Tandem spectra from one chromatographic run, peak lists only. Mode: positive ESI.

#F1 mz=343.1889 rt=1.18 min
strong (>30%): 284.1389 343.1882
medium (5-30%): 78.0386 89.0606 114.1188 130.0662 148.8335 153.0676 155.0831 183.1006 232.9317 250.9427 283.1586 326.1667

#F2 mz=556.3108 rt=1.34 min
strong (>30%): 147.0784 244.1292 301.1494
medium (5-30%): 111.8606 127.0878 129.1038 155.0840 157.0990 208.9835 245.1351 302.1555 400.2250 443.1027 444.4492

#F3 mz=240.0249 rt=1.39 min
strong (>30%): 191.0295 217.0088
medium (5-30%): 194.9466 218.0125 223.0094 235.0191 240.0247
weak (<5%): 229.0042

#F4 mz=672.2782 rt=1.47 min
strong (>30%): 672.2780
medium (5-30%): 255.0429 257.0574 572.2609
weak (<5%): 173.0394 227.0507 237.0361 239.0485 241.0633 295.0735 472.1608 554.1778 554.2587 573.2649

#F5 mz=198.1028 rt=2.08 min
strong (>30%): 198.1026
medium (5-30%): 125.0026 128.9507 135.9454 140.0706 146.9614 153.9560 158.0030 158.9613
weak (<5%): 88.9685 100.0756 106.9921 125.9609 176.0158

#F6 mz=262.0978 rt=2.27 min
strong (>30%): 262.0974
weak (<5%): 84.9605 90.9769 217.0795 235.0906 240.9137

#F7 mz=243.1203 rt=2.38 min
strong (>30%): 197.0120 215.0227 243.1201
medium (5-30%): 120.0808 185.0231 198.0178 220.9089 220.9955
weak (<5%): 84.9603 104.0221 105.0342 162.0096 179.0026 197.1170

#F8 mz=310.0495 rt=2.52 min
strong (>30%): 202.0175 220.0283 244.0081 264.0177 282.0280
medium (5-30%): 172.0419 193.0173 211.0278 221.0316 225.9975 238.0390 265.0210 283.0309 287.9970

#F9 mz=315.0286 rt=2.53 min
strong (>30%): 84.9598 202.0174 220.0284 264.0175 274.0018 282.0281 292.0124 293.0557
medium (5-30%): 211.0312 222.0543 226.0456 238.0391 249.0613 293.0202

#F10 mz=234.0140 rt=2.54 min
strong (>30%): 190.0240 234.0137
medium (5-30%): 84.9606 88.0221 179.1088 191.0301 210.9541 228.9648

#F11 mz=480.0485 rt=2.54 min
strong (>30%): 413.0421 457.0308
medium (5-30%): 172.0412 242.0102 267.9932 285.9987 369.0564 414.0460 439.0313 458.0438
weak (<5%): 96.9583 224.0026 431.0598

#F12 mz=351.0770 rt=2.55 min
strong (>30%): 202.0173 220.0283 264.0177 282.0280
medium (5-30%): 90.9776 211.0312 221.0347 238.0387 283.0307 287.0335 305.0429
weak (<5%): 265.0241 282.0005 306.0524

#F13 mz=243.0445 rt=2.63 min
strong (>30%): 197.0120 215.0227
medium (5-30%): 84.9606 105.0345 162.0083 179.0038 198.0173 220.9958

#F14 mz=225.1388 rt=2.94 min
strong (>30%): 162.0074 225.1387
medium (5-30%): 84.9598 90.9766 143.9968 182.0838
weak (<5%): 93.0709 102.9704 116.0028 134.0140 159.9715 161.9718 165.0567 180.0177

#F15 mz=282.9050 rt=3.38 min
strong (>30%): 89.0604 197.0146 215.0246
medium (5-30%): 80.9488 121.1019 220.0312 232.9323

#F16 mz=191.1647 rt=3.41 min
strong (>30%): 105.9631 107.9597 116.9663 128.0192 133.0648 139.9825 165.0634 167.9794
medium (5-30%): 105.0709 129.0214 140.0313 146.0314 167.9642 168.0261

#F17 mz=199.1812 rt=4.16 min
strong (>30%): 128.9507 131.9743 135.9454 146.9614 158.9614 199.1805
medium (5-30%): 88.9686 100.0758 125.0026 125.9625 149.9870 153.9580 159.9709 176.9746

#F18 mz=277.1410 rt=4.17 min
strong (>30%): 80.9480
medium (5-30%): 84.9608 90.9777 91.0548 105.0708 117.0711 149.0257 204.0462 213.9261 219.0606 233.1346
weak (<5%): 100.0698 155.0873 235.1724

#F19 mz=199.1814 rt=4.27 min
strong (>30%): 128.9507 135.9455 146.9614 158.9616
medium (5-30%): 88.9685 100.0757 125.0031 125.9623 131.9742 149.9866 153.9579 158.0051 176.9744 199.1804

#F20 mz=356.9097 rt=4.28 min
strong (>30%): 90.9767 220.9345
medium (5-30%): 80.9487 124.0878 288.9265
weak (<5%): 110.9047 183.1019 211.1523

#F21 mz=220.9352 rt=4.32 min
strong (>30%): 90.9767 119.0505 178.1225
medium (5-30%): 91.0551 135.0458 163.0393 163.0756

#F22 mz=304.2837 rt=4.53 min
strong (>30%): 88.0767 90.9776 122.0827 256.2677
medium (5-30%): 84.9604 85.1019 86.0610 91.0553 91.0827 104.8755 107.9678 212.2399 247.1487 263.1657

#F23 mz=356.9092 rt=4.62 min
strong (>30%): 90.9767 220.9346 288.9226
medium (5-30%): 80.9486 124.0882

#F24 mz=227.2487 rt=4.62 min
strong (>30%): 90.9767 210.2217
medium (5-30%): 84.9606 162.0097 163.9424 163.9675 170.0836 211.2282 227.2514
weak (<5%): 119.9762 158.9659 163.0034 177.0196 181.9523

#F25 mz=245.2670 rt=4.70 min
strong (>30%): 124.0870 245.2668
medium (5-30%): 226.2526

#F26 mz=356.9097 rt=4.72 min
strong (>30%): 90.9767 220.9347
medium (5-30%): 288.9220
weak (<5%): 80.9483 124.0881

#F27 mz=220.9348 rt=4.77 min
strong (>30%): 90.9767 119.0491 163.0390 178.1225
medium (5-30%): 91.0549 135.0457 163.0777

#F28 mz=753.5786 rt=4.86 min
strong (>30%): 322.3471 339.3738 437.2015
medium (5-30%): 136.0772 323.3541 340.3806 401.1113 458.8381

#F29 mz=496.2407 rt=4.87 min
strong (>30%): 124.9375 167.9797 496.2410
medium (5-30%): 142.9480 185.9903 435.1881 436.1908 453.1991

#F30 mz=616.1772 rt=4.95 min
strong (>30%): 557.1633 616.1775
medium (5-30%): 313.2728 498.1465 558.1680
weak (<5%): 132.0670 313.2443 499.1602 559.1776

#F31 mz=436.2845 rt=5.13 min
strong (>30%): 124.9375 167.9820 393.2222
medium (5-30%): 91.9268 95.0862 124.9294 146.9835 149.0247 155.0122 188.9855 303.1254 321.1489 378.3055 390.9337

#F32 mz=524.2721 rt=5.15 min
strong (>30%): 167.9797 463.2195 464.2227 524.2721
medium (5-30%): 124.9375 185.9905
weak (<5%): 142.9485 481.2283

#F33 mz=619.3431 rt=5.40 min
strong (>30%): 104.9924 395.1655 423.1970
medium (5-30%): 116.9924 135.0028 165.0137 396.1684 424.2000 449.2132 619.3442
weak (<5%): 215.1047 395.1182

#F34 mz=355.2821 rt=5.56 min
strong (>30%): 100.0757 308.8991 338.3416
medium (5-30%): 113.9651 117.1037 282.2830 309.9051 339.3507
weak (<5%): 81.0706 86.0606 99.0925 135.1183

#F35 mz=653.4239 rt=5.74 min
strong (>30%): 653.4237
medium (5-30%): 203.0551 429.2525
weak (<5%): 89.0601 320.9835 427.2353 430.2525 543.6804

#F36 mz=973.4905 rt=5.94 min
strong (>30%): 805.5804 806.5838
medium (5-30%): 523.3239 807.6010

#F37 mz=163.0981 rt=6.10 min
strong (>30%): 122.0714 163.1001
medium (5-30%): 81.0456 82.0660 83.0605 123.0932 124.0870 136.0887 140.0835 147.0933 148.0870
weak (<5%): 121.0769 123.0797 124.0780

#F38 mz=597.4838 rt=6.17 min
strong (>30%): 192.1413 264.1230 282.1331
medium (5-30%): 89.0606 107.0499 163.1141 190.1256 218.1197 236.1324 264.0975 265.1306 338.2023
weak (<5%): 193.1436 283.1401

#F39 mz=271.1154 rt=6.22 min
strong (>30%): 271.1152
medium (5-30%): 230.1433 254.2497
weak (<5%): 102.8475 124.0877 148.0883 155.8403 162.9996

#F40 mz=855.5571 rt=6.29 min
strong (>30%): 559.2831 573.3011 855.5584
medium (5-30%): 91.9275 104.9935 116.9932 160.9845 279.0498 327.2302 341.2491 560.2967 574.3104
weak (<5%): 80.0552 746.7894

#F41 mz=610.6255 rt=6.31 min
strong (>30%): 281.2946 282.2834 309.3255 310.3149 565.5687
medium (5-30%): 283.2820 299.3044 311.3140 327.3367 566.5701
weak (<5%): 107.9677 328.3446

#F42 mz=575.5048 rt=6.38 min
strong (>30%): 81.0711 95.0869 109.1028 575.5062
medium (5-30%): 85.1019 91.9264 97.1024 119.0869 123.1186 129.9889 203.0493 265.9658 376.9047 463.1865

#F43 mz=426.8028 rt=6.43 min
strong (>30%): 90.9767
medium (5-30%): 184.8917 190.9041

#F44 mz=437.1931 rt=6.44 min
strong (>30%): 437.1932
medium (5-30%): 89.0605 162.9999 239.1516
weak (<5%): 129.9888 133.0872 293.3401

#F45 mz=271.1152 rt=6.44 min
strong (>30%): 271.1148
medium (5-30%): 135.0038 162.9977 184.8913 254.2475
weak (<5%): 83.0608 90.9773 124.0879 148.0883 230.1439 230.9891

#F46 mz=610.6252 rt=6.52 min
strong (>30%): 281.2952 282.2782 310.3155 565.5655
medium (5-30%): 282.2499 283.2825 299.3048 309.3317 311.3137 327.3377 566.5681
weak (<5%): 129.9887

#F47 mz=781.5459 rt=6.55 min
strong (>30%): 611.4137 781.5444
medium (5-30%): 441.2922 612.4164
weak (<5%): 89.0604 91.9269 124.0819 129.9887 146.9834 423.2782 442.2927 446.0595

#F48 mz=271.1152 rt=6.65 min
strong (>30%): 271.1151
medium (5-30%): 90.9773 135.0031 162.9980 184.8916 254.2477
weak (<5%): 83.1021 86.0605 91.9267 100.0771 118.9728 225.1120 230.1424

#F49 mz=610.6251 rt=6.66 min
strong (>30%): 281.2954 282.2837 309.3261 310.3155
medium (5-30%): 129.9890 162.9999 283.2829 299.3051 311.3194 327.3359 565.5688 566.5809

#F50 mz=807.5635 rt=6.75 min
strong (>30%): 807.5595
medium (5-30%): 441.2820 611.4113 612.4165
weak (<5%): 90.9776 129.9888 146.9836 158.9658 162.9994 226.9542 265.9655 298.9756 613.4308 625.5192

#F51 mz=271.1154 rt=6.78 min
strong (>30%): 271.1152
medium (5-30%): 90.9776 135.0030 162.9978 184.8917 225.1128 254.2478
weak (<5%): 91.9264 100.0767 101.1304 124.0881 148.0876 183.9604 230.1450

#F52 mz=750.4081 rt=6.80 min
strong (>30%): 709.3810 710.3852 711.3828
medium (5-30%): 693.3641

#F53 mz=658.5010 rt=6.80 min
strong (>30%): 658.5016
medium (5-30%): 90.9776 434.2596 546.3892
weak (<5%): 129.9889 142.1692 276.2723 318.9528 326.2536 328.7961 358.9729 401.7008 443.9750 525.6053

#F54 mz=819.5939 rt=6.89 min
strong (>30%): 819.5947
medium (5-30%): 87.0446 91.9259 117.0919 129.9887 146.0956 183.1097 216.9847 226.9547 523.3272 524.3375 537.3473 641.5897 647.0192

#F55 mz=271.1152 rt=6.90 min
strong (>30%): 271.1150
medium (5-30%): 90.9777 135.0032 162.9978 184.8918 225.1126 254.2484
weak (<5%): 91.9273 124.0883 230.1441

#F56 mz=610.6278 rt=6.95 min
strong (>30%): 281.2951 282.2789 309.3313 310.3152 565.5682
medium (5-30%): 90.9774 129.9888 162.9991 283.2867 299.3100 311.3178 327.3424 566.5818 576.4366

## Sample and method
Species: Zea mays with Bacillus subtilis
Mass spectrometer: Q-Exactive
Preparation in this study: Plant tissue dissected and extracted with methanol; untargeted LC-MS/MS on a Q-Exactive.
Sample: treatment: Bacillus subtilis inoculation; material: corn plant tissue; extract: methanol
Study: Corn-Bacillus Interaction V
